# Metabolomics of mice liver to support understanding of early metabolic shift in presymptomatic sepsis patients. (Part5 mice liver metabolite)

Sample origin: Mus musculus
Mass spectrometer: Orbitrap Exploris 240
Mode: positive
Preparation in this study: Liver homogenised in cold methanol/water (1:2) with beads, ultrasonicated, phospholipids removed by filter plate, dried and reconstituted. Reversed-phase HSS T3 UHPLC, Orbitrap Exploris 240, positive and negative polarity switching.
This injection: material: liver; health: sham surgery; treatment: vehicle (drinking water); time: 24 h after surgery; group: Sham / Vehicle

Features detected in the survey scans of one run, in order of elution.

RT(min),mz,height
4.79,233.113,1.8e6
4.79,303.145,1.2e6
4.79,278.676,4.5e5
4.80,339.059,1.0e6
4.80,488.265,8.7e5
4.80,236.128,3.0e5
4.80,291.105,2.7e5
4.80,159.065,2.0e5
4.80,276.155,1.9e5
4.81,408.711,1.6e6
4.81,314.665,5.4e5
4.81,290.135,4.2e5
4.81,72.044,4.2e5
4.81,114.055,3.2e5
4.81,407.207,2.7e5
4.81,337.713,2.6e5
4.81,331.234,1.9e5
4.81,452.770,1.8e5
4.83,261.661,1.3e6
4.83,264.101,9.5e5
4.83,302.182,2.2e5
4.84,180.066,5.0e5
4.85,215.103,5.4e5
4.85,238.093,5.1e5
4.85,318.177,4.5e5
4.85,311.124,3.7e5
4.85,416.262,2.4e5
4.85,260.075,2.0e5
4.86,252.159,9.2e5
4.86,359.265,2.3e5
4.86,222.656,2.3e5
4.87,407.251,8.1e5
4.87,205.118,7.4e5
4.87,232.124,3.3e5
4.87,306.166,3.0e5
4.87,345.213,2.2e5
4.88,358.712,4.5e5
4.90,271.065,7.8e5
4.90,345.225,7.3e5
4.90,217.057,4.5e5
